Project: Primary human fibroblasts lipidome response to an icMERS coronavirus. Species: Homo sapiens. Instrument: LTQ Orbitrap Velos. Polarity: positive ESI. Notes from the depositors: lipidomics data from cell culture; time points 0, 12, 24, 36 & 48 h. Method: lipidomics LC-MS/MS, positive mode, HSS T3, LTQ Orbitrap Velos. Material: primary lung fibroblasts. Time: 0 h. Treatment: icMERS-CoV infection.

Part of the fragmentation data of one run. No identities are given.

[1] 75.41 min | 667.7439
strong (>30%): 648.896
medium (5-30%): 649.883

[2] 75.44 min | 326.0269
strong (>30%): 224.979 266.005 266.989
medium (5-30%): 222.994 223.978
weak (<5%): 233.036 248.974 284.017

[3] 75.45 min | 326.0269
strong (>30%): 266.153 308.278
medium (5-30%): 183.200 214.140 242.145 267.150 268.034 269.176 283.306 284.228 289.323 290.321
weak (<5%): 154.110 163.191 181.784 248.132 263.288 273.340 280.226 282.266 284.882 291.189

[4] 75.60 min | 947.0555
strong (>30%): 928.905 930.138
medium (5-30%): 665.829 886.481 887.509
weak (<5%): 494.693 592.767 639.263 647.832 649.584 662.782 673.699 675.749 686.899 689.718 810.718 824.629 861.753 863.616 889.418 915.016 916.987

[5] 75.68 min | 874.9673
strong (>30%): 857.069 858.004
medium (5-30%): 184.127 562.755 563.651 575.658 577.449 590.897 591.869 618.690 619.995 815.693 816.634 845.108
weak (<5%): 535.699 566.741 603.699 689.801 814.533 838.956 842.888 858.766

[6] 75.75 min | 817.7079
strong (>30%): 183.995 799.749
medium (5-30%): 184.991 186.093
weak (<5%): 757.979 800.621

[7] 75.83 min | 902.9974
strong (>30%): 590.833 885.193 886.173
medium (5-30%): 591.811 646.931 647.960
weak (<5%): 603.704 618.955 666.983

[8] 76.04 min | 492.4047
strong (>30%): 447.492 474.485 475.431
medium (5-30%): 325.366 336.321 374.268 405.181 417.301 432.732 434.373 448.450 456.539 460.428 476.392 484.376
weak (<5%): 155.083 267.196 309.278 321.247 403.095 404.425 449.995

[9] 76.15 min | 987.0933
strong (>30%): 969.277 970.175
medium (5-30%): 195.113 309.203 573.440 632.720 644.203 663.155 664.872 682.780 687.801 701.862 716.258 726.708 734.893 899.248 911.226 927.810 929.135 949.223 951.595 968.143

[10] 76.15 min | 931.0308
strong (>30%): 618.691 931.030
medium (5-30%): 646.723 913.020 914.022
weak (<5%): 184.073 324.364 338.378 352.393 590.659 604.675 619.694 622.686 632.704 647.726 650.718 674.752

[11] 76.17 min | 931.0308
strong (>30%): 618.796 913.166 914.153
medium (5-30%): 590.875 619.917 646.859 647.856
weak (<5%): 632.906 674.931

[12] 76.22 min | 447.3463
strong (>30%): 141.056 289.098 307.198
medium (5-30%): 85.040 99.007 148.965
weak (<5%): 167.058 306.362 387.263 429.488 431.118

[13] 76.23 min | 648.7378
strong (>30%): 647.727 648.737
weak (<5%): 648.370 648.423 648.471 648.519 648.920 648.970

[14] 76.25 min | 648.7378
strong (>30%): 647.949 648.862

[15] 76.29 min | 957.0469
strong (>30%): 922.204 939.197 940.138
medium (5-30%): 615.665 631.978 648.907 897.195 898.004 899.641 921.168 938.385
weak (<5%): 235.177 528.665 645.040 654.527 785.076 810.683 826.693 843.000 869.010 913.973 924.661

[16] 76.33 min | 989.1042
strong (>30%): 971.237 972.165
medium (5-30%): 310.256 371.380 478.691 559.814 602.869 609.628 627.600 803.206 834.718 892.873 925.296 930.952 954.147
weak (<5%): 340.269 442.671 601.966 661.742 785.808 903.945 970.183

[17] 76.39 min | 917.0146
strong (>30%): 898.947 899.915
medium (5-30%): 608.638 609.843 632.889 659.512 718.985 733.691 754.798 831.665 832.784 857.548 858.754 869.371
weak (<5%): 495.741 595.019 662.288 728.794 730.057 851.760 873.767 882.016

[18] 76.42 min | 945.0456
strong (>30%): 926.927 928.071
medium (5-30%): 636.893 884.788 886.838
weak (<5%): 197.189 542.711 632.657 634.001 643.604 671.524 704.775 751.968 780.722 797.679 810.868 859.105 881.874 885.663 887.942 909.995 914.148

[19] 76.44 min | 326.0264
strong (>30%): 265.937 268.179 307.297 308.296 309.191
medium (5-30%): 71.058 142.166 182.036 183.226 207.224 219.092 224.044 237.112 238.258 242.165 267.070 270.076 279.228 284.195 295.342 298.211 318.354

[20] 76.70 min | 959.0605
strong (>30%): 646.802 647.824 941.138 942.138
medium (5-30%): 632.841 650.864
weak (<5%): 352.391 940.193

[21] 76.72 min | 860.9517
strong (>30%): 300.326 356.389 860.951
medium (5-30%): 282.316 296.331 328.358 338.378 352.394 842.942
weak (<5%): 184.074 272.295 298.311 324.364

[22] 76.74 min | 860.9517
strong (>30%): 300.310 356.414 843.093 844.064
medium (5-30%): 282.245 296.348 328.359
weak (<5%): 272.250 310.367 802.837

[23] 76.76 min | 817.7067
strong (>30%): 184.004
medium (5-30%): 185.040 186.078 799.885
weak (<5%): 632.201 673.870 710.104 757.954 758.858 759.810 778.618 781.923 800.875

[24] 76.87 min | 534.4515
strong (>30%): 516.687
medium (5-30%): 177.128 180.155 227.228 258.263 388.307 389.376 439.260 447.427 449.400 456.464 460.352 474.473 476.499 479.306 488.454 492.536 498.585 503.814 504.547 506.319 515.961

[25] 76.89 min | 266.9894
strong (>30%): 249.227
medium (5-30%): 111.150 121.094 123.129 132.025 153.084 169.160 183.130 185.149 192.187 203.258 207.121 208.114 209.203 211.087 221.188 225.229 239.252
weak (<5%): 137.077 141.180 151.095 191.180

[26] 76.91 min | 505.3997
strong (>30%): 235.263 445.395 446.463 447.336 488.448 496.884
medium (5-30%): 151.098 210.263 216.134 250.176 283.104 287.353 343.330 351.336 370.887 373.791 420.255 460.481 463.469 469.372 470.360 475.737

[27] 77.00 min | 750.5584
strong (>30%): 184.073
medium (5-30%): 185.077 186.077 338.377 339.375 361.273 626.587 658.456
weak (<5%): 94.990 143.092 166.909 212.031 247.803 340.024 458.690

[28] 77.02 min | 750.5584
strong (>30%): 184.095 390.331 492.792 626.766 732.748
medium (5-30%): 185.138 203.089 364.418 387.396 392.419 479.425 511.825 554.657 578.333 579.838 595.914 608.422 619.881 662.129 689.821 706.230 734.065

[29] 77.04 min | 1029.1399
strong (>30%): 1011.155 1012.147
medium (5-30%): 309.386 378.280 483.359 587.893 599.548 772.510 839.723 847.852 849.616 872.027 901.917 934.720 943.369 944.044 969.295 970.393 971.127 979.262 990.131 1010.261

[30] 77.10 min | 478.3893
strong (>30%): 420.501 421.277 460.446 461.462
medium (5-30%): 103.078 263.330 293.305 364.221 366.244 394.714 402.376 415.216 417.231 418.425 419.307 433.450 437.087 442.428 443.446 448.856 450.507 470.047
